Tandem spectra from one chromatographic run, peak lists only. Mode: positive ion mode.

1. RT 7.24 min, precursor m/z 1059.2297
strong (>30%): 1047.7281 546.3546 525.3730 524.3704
medium (5-30%): 1049.7487 1048.7253 1047.6605 574.3793 547.3538 482.3118

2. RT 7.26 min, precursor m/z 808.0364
strong (>30%): 546.3489
medium (5-30%): 548.3517 547.3529 524.3688 487.2755 104.1084
weak (<5%): 184.0681

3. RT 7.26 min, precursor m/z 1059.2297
strong (>30%): 547.3574 546.3514 524.3690
medium (5-30%): 1048.7542 1047.7469 550.3771 548.3568 548.3022 525.3718 482.3192

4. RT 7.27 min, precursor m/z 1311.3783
strong (>30%): 524.3700
medium (5-30%): 1096.6206 1070.7322 1048.7372 1047.7281 547.3564 546.3456 526.3798 525.3713 525.3198

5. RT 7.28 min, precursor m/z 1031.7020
strong (>30%): 524.3688
medium (5-30%): 547.3560 546.3503 525.3732 508.3369 184.0724 104.1079
weak (<5%): 526.3755

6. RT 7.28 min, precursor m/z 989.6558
strong (>30%): 546.3499 524.3669 509.3404 508.3384 482.3235
medium (5-30%): 504.3029 483.3247 464.3109 367.3154 341.3027

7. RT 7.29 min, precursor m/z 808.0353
strong (>30%): 546.3499
medium (5-30%): 548.3614 547.3552 524.3655 487.2740 184.0706 104.1088
weak (<5%): 546.2772

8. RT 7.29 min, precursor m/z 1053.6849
strong (>30%): 546.3489 525.3723 524.3686
medium (5-30%): 1050.7410 1049.7460 1048.7399 547.3545 526.3742 184.0730 104.1071

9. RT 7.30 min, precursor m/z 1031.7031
strong (>30%): 546.3505 524.3691
medium (5-30%): 547.3539 525.3740 508.3376 184.0724 104.1090
weak (<5%): 548.2939 526.3762 487.2755

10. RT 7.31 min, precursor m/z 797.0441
strong (>30%): 546.3514 524.3676
medium (5-30%): 548.3481 547.3545 525.3725 487.2704 184.0718 104.1082
weak (<5%): 526.3615 507.3806

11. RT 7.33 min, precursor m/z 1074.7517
strong (>30%): 550.3852 547.3553 546.3513 524.3700
medium (5-30%): 1074.7515 1070.7260 551.3903 525.3734 184.0730 104.1082

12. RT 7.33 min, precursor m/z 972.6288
strong (>30%): 525.3712 524.3711
medium (5-30%): 572.3675 547.3498 546.3452 526.3089 508.3044 342.3053 341.3077 104.1066

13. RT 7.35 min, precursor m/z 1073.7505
strong (>30%): 550.3855 546.3509
medium (5-30%): 1073.7512 551.3896 548.2951 547.3573 525.3731 524.3708 184.0746 104.1079

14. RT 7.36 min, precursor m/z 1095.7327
strong (>30%): 572.3660 550.3824 546.3516
medium (5-30%): 1095.7289 574.3732 573.3724 570.2736 547.3586 524.3655 104.1071

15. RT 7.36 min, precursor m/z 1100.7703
strong (>30%): 573.3682 572.3691 550.3843
medium (5-30%): 1100.7622 552.3834 551.3870 547.3638 546.3547 524.3699 104.1069

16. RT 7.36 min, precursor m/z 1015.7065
strong (>30%): 550.3842 548.2933
medium (5-30%): 572.3696 551.3922 549.2996 547.3532 546.3486 488.3073 184.0756 104.1073

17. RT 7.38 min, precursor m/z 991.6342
strong (>30%): 524.3710 467.3311 466.3280
medium (5-30%): 546.3430 526.3091 525.3724 508.3022 341.3064 294.3148 184.0729

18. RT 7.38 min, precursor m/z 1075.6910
strong (>30%): 551.3865 550.3839 548.2955 546.3513
medium (5-30%): 1073.7607 552.3929 549.2972 547.3524 524.3702 184.0729

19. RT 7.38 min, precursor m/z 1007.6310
strong (>30%): 524.3701 483.3249 482.3226 341.3047
medium (5-30%): 526.3088 525.3709 508.2980 464.3141 421.2731 104.1084

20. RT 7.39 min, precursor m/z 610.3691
strong (>30%): 341.3018 172.0963 154.0860
medium (5-30%): 342.3082 267.2645 205.1982 190.1020 112.0759 109.0987
weak (<5%): 136.0739

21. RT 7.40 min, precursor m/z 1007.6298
strong (>30%): 482.3201 341.3017
medium (5-30%): 526.3115 525.3752 524.3653 508.3004 483.3181 464.3065 421.2670 342.3098

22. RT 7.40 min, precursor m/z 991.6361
strong (>30%): 466.3248
medium (5-30%): 572.3745 546.3480 526.3084 525.3693 524.3632 467.3275 341.3009 312.3199 184.0738

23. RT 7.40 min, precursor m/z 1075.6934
strong (>30%): 550.3825 549.2985 548.2935
medium (5-30%): 552.3841 551.3887 550.2961 547.3551 546.3516 524.3692 341.3008

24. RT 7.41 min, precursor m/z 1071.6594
strong (>30%): 550.3811 548.2925 546.3513
medium (5-30%): 551.3837 550.3239 549.2975 547.3553 524.3611 104.1071
weak (<5%): 443.2484

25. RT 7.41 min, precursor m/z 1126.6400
strong (>30%): 526.3120 421.2665 341.3012
medium (5-30%): 601.4077 600.3992 527.3181 524.3878 509.3074 508.3002 106.0465

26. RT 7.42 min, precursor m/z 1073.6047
strong (>30%): 550.3858 548.2935
medium (5-30%): 551.3857 549.2942 547.3535 546.3499 524.3670
weak (<5%): 550.2990

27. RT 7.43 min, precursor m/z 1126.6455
strong (>30%): 526.3127
medium (5-30%): 548.2994 528.3191 527.3160 524.3718 509.3016 508.3050 421.2679 342.3026 341.3021

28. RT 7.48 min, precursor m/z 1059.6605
strong (>30%): 535.3561 534.3532
medium (5-30%): 570.2740 549.2921 548.2990 526.3141 524.3692 516.3458 394.3353 393.3345

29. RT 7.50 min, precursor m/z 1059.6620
strong (>30%): 534.3542 393.3324
medium (5-30%): 548.2968 535.3480 526.3082 524.3710 516.3484 508.2977 342.3002 341.3052

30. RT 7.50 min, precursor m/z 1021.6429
strong (>30%): 497.3419 496.3400 355.3165
medium (5-30%): 548.3030 526.3063 524.3682 492.3441 478.3264 421.2656 341.3043

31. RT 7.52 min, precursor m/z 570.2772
strong (>30%): 513.2872 483.2433 465.2319 124.9376 104.1080
medium (5-30%): 484.2526 466.2393 443.2543 146.9801 104.0882

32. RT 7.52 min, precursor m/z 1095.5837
strong (>30%): 570.2793
medium (5-30%): 574.3137 572.3691 571.2796 548.2994 546.3555 526.3087 524.3602 496.3380 483.2436

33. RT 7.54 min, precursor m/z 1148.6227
strong (>30%): 623.3109 548.2958
medium (5-30%): 624.3769 598.3851 577.3824 550.3747 549.3003 546.3550 526.3123 104.1072

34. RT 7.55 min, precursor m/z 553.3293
strong (>30%): 184.0737
medium (5-30%): 550.3796 513.2906 380.3182 368.3286 367.3213 185.0746 173.0237 155.0112 104.1069

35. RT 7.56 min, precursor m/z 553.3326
strong (>30%): 367.3191 184.0728
medium (5-30%): 368.3198 341.3056 173.0181 155.0105 124.9958 104.1095 98.9863 86.0975

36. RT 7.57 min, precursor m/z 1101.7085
strong (>30%): 576.3998
medium (5-30%): 623.3118 577.4047 575.3181 574.2951 573.3702 572.3611 571.3108 548.2903 526.3030

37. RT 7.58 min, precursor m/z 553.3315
strong (>30%): 367.3211 185.0782 184.0732
medium (5-30%): 368.3256 173.0181 155.0089 109.0992 104.1078 98.9850 86.0967

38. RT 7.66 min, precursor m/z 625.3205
strong (>30%): 623.3132 622.0289 461.2636 443.2535 341.3038 283.0174 265.0109
medium (5-30%): 623.0331 184.0717 176.9908

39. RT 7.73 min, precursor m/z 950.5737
strong (>30%): 526.3076 342.3031 341.3035
medium (5-30%): 548.2972 546.3478 508.2947 421.2744 354.3017 242.0387 106.0516

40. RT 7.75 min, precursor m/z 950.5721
strong (>30%): 526.3078 508.3067 421.2656 341.3015
medium (5-30%): 549.2991 548.2890 527.3131 524.3817 422.2737 106.0493

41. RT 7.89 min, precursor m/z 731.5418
strong (>30%): 377.2658 184.0708
medium (5-30%): 381.2410 379.2702 378.2675 347.1912
weak (<5%): 401.2577

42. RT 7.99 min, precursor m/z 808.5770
strong (>30%): 184.0723
medium (5-30%): 808.5651 750.4938 749.5092 625.5043 548.2946 483.2323 342.3074 164.9862 146.9828

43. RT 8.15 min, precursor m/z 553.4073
strong (>30%): 184.0730
medium (5-30%): 551.6331 465.2281 369.3401 367.3156 293.1591 185.0766 106.0533 104.1079
weak (<5%): 243.2560

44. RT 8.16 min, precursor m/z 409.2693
strong (>30%): 169.0248 113.0000
medium (5-30%): 351.1888 195.0952 151.0993 139.0098 95.0859
weak (<5%): 151.0132 123.0836 94.9937

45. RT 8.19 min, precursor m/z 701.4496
strong (>30%): 373.2087
medium (5-30%): 374.2105 184.0727

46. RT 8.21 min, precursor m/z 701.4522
strong (>30%): 373.2073 184.0729
medium (5-30%): 374.2114
weak (<5%): 375.2110

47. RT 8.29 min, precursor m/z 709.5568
strong (>30%): 379.2809 353.2638
medium (5-30%): 380.2836 373.2128 354.2671 351.2287 349.2062 184.0705
weak (<5%): 381.3089 185.0698

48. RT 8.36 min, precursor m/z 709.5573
strong (>30%): 379.2779 353.2633
medium (5-30%): 381.2811 380.2814 354.2653 350.2130 349.2070 184.0730

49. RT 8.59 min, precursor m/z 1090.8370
strong (>30%): 785.5862 784.5800
medium (5-30%): 786.5877 783.5698 782.5654 725.5027
weak (<5%): 726.5095

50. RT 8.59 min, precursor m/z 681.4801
strong (>30%): 376.2296 375.2245 351.2260
medium (5-30%): 352.2245
weak (<5%): 353.2248

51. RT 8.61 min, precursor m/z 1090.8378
strong (>30%): 785.5815 784.5803
medium (5-30%): 786.5898 783.5676 782.5656 725.5118
weak (<5%): 726.5109

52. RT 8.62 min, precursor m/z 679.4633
strong (>30%): 375.2244 351.2254
medium (5-30%): 376.2240 352.2326 327.1368 184.0745 103.0768 97.0664
weak (<5%): 289.1301 181.1115

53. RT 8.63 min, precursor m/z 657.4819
strong (>30%): 339.2846
medium (5-30%): 352.2269 351.2248 340.2886
weak (<5%): 341.2896

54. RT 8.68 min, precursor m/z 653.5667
strong (>30%): 339.2847 337.2681
medium (5-30%): 351.2300 340.2884 338.2737

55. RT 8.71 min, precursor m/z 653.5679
strong (>30%): 339.2842 337.2674
medium (5-30%): 351.2234 340.2887 338.2723 214.1430
weak (<5%): 341.2955 123.0401

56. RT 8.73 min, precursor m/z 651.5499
strong (>30%): 339.2841 337.2683
medium (5-30%): 340.2887 338.2712
weak (<5%): 351.2336

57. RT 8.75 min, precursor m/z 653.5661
strong (>30%): 339.2856 337.2690
medium (5-30%): 351.2251 340.2873 338.2717

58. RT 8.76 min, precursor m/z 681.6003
strong (>30%): 365.3007 339.2850
medium (5-30%): 366.3042 364.2892 363.2861 340.2891
weak (<5%): 377.2399 367.3072 337.2706

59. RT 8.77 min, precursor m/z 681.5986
strong (>30%): 365.3008 339.2847
medium (5-30%): 377.2371 366.3048 364.2904 363.2841 340.2886
weak (<5%): 337.2656

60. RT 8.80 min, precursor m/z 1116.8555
strong (>30%): 785.5853 784.5820
medium (5-30%): 786.5884 783.5710 782.5775 725.5140
weak (<5%): 579.5241

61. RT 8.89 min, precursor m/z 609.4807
strong (>30%): 327.2257 184.0727
medium (5-30%): 328.2284 104.1089
weak (<5%): 606.4463 258.1094 185.0797 86.0984

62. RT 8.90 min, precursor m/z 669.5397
strong (>30%): 327.2243
medium (5-30%): 381.1811 366.2531 365.3032 339.2945 328.2252 283.2569 189.1469 184.0684 113.0654

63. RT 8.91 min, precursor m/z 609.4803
strong (>30%): 327.2249 184.0728
medium (5-30%): 328.2253 185.0731 104.1055
weak (<5%): 607.4508 606.4432 329.2297 124.9985

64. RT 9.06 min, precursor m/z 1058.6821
strong (>30%): 573.5250 572.5198
medium (5-30%): 574.5272 572.4630 555.5219 554.5082 282.2820
weak (<5%): 734.5309 602.4153 537.5134

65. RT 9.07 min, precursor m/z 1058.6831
strong (>30%): 573.5239 572.5209
medium (5-30%): 554.5093
weak (<5%): 574.5283 555.5070 536.4966 282.2739 272.2544 163.0610

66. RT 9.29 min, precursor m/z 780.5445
strong (>30%): 184.0725
medium (5-30%): 723.4748 295.1485 205.1444 191.1247 185.0775 162.1172 147.1034 146.9790 133.0880

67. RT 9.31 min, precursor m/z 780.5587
strong (>30%): 184.0735
medium (5-30%): 191.1284 185.0784 147.0999 146.9814 135.0076 133.0892
weak (<5%): 597.4853 463.3500 205.1434

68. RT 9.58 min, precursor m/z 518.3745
strong (>30%): 417.2537 361.1902
medium (5-30%): 473.3057 418.2587 362.1922 305.1282 249.0683
weak (<5%): 361.1262 306.1345 181.0824

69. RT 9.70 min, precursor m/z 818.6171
strong (>30%): 482.2862 481.2809
medium (5-30%): 483.2905 360.3233 184.0717
weak (<5%): 177.1116 147.1000 101.0629

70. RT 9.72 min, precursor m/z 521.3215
strong (>30%): 521.3219 481.2841
medium (5-30%): 482.2863 345.1916 291.1871 247.2041 237.1059 235.1327 184.0718 132.0995

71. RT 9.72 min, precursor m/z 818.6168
strong (>30%): 481.2813
medium (5-30%): 483.2873 482.2882 360.3256 184.0729 147.1011
weak (<5%): 191.1254 133.0877 109.1023 103.0729

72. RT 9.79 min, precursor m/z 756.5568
strong (>30%): 756.5615 184.0727
weak (<5%): 185.0734 133.0864

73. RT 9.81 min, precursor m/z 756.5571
strong (>30%): 756.5569 184.0725
weak (<5%): 502.3299 147.1045

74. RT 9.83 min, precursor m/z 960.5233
strong (>30%): 757.5548 756.5554
medium (5-30%): 779.5445 778.5347 758.5649 756.4601 518.2375 191.1271 179.0669 177.1091

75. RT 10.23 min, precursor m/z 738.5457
strong (>30%): 738.5411
medium (5-30%): 601.3339 489.2279 333.0863 297.0002 226.9518 224.1664 221.1140 221.0559 158.9579

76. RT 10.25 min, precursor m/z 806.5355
strong (>30%): 739.5555 738.5494
medium (5-30%): 741.5679 740.5576 627.5176 603.5349 218.9839 184.0718 165.0148 146.9785

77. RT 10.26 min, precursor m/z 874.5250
strong (>30%): 739.5498 738.5491
medium (5-30%): 740.5498 489.3139
weak (<5%): 808.5809 415.3150 246.0307 245.1577 177.1415 137.0565

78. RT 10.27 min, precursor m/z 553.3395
strong (>30%): 551.6230 550.6273 497.2760
medium (5-30%): 498.2758 441.2123 298.3408 296.1001 239.1373 221.1504 221.1154

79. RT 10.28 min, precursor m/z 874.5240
strong (>30%): 739.5602 738.5504
medium (5-30%): 740.5510 559.5165 536.9379 309.1721 226.9578 213.1146 205.1396 159.1319

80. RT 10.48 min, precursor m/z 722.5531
strong (>30%): 722.5490
medium (5-30%): 685.4424 391.1757 135.0012
weak (<5%): 437.1716 359.2182 329.1597 279.1856 143.1049 132.0769

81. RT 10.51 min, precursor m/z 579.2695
strong (>30%): 164.9200 142.9410 135.0031
medium (5-30%): 511.2812 465.2258 295.1551 282.2784 181.0816 175.0326 123.0414

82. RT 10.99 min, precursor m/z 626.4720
strong (>30%): 559.4827 558.4847
medium (5-30%): 588.5457 356.0623 325.1596 323.1408 287.0707 226.9506 216.9246 135.0074

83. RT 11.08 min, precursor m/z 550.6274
strong (>30%): 550.6234
medium (5-30%): 142.9364 123.0432
weak (<5%): 548.3769 343.2210 309.1382 277.0598 161.0598 117.0314 80.9516

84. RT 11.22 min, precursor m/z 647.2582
strong (>30%): 164.9207 142.9372
medium (5-30%): 608.4417 373.2058 271.1353 261.1425 232.9083 209.0785 135.0037 133.0986

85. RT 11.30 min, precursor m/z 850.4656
strong (>30%): 226.9519
medium (5-30%): 785.5860 578.5155 300.8947 295.1499 294.9323 232.9065 227.9529 179.1059 158.9618

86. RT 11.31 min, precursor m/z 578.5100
strong (>30%): 578.5063 164.9193 142.9393
medium (5-30%): 576.4947 576.4539 277.1468 209.0796 197.0774 182.9383 170.9732

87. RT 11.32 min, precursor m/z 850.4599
strong (>30%): 226.9501
medium (5-30%): 579.4994 578.5063 577.4897 576.4816 397.1809 294.9384 232.9070 228.9555 158.9644

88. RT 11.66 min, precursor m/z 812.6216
strong (>30%): 812.6246
weak (<5%): 809.7710 626.5940 477.2823 408.2317 349.1606 281.1005 253.0957 223.0924 146.9792

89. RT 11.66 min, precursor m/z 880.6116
strong (>30%): 813.6216 812.6216
medium (5-30%): 834.6065 834.5540 814.6236 609.3394 535.3853 307.1501 233.1901 123.0473

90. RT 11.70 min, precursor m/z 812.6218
strong (>30%): 812.6226
weak (<5%): 810.6083 439.1873 397.1830 395.1991 353.1588 293.1328 206.0196 146.9896 123.0371

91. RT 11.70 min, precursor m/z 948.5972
strong (>30%): 813.6252 812.6177
medium (5-30%): 945.7053 882.7675 815.6241 814.6401 575.4182 213.1047
weak (<5%): 640.4709 135.0005

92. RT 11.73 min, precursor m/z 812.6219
strong (>30%): 812.6233
weak (<5%): 751.5145 437.2132 363.2804 282.2912 270.9749 258.1345 255.1150 207.1013 146.9857

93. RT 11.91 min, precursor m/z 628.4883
strong (>30%): 561.5065 560.5013
medium (5-30%): 562.5075

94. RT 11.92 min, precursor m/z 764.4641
strong (>30%): 226.9506 158.9646
medium (5-30%): 561.5111 560.4984 351.1754 184.0715 147.0403 138.0303 101.0715 90.9783

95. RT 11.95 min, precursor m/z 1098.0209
strong (>30%): 561.5074 560.5032
medium (5-30%): 562.5084
weak (<5%): 686.4493 562.4669 439.1843 435.3180 293.1385

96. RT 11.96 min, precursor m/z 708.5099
strong (>30%): 664.4557 663.4481 608.3941 607.3921 552.3367 551.3278 495.2639
medium (5-30%): 665.4659 496.2659 439.1904

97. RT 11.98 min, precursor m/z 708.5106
strong (>30%): 664.4562 663.4545 608.3943 607.3909 552.3261 551.3268 495.2625
medium (5-30%): 665.4572 553.3298 496.2693

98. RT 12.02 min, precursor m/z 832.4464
strong (>30%): 226.9499
medium (5-30%): 561.4998 560.5020 505.3581 294.9422 293.1625 173.0829 167.1156 158.9620
weak (<5%): 241.1518

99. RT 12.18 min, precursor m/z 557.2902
strong (>30%): 359.2507 323.1213 295.1196 287.1185 262.1112 237.1090 209.0818 196.0641 193.0835 177.0956

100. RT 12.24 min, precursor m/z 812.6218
strong (>30%): 812.6251
medium (5-30%): 270.9796 205.0438 193.0858 164.9223 158.9613 135.0026 133.0876 125.1333 113.9649

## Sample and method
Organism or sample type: Mus musculus
Acquired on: maXis 4G
Material: colon
Treatment: glycocholic acid gavage
Extract: methanol-water (7:3)
Study: Bile acids gavage experiment
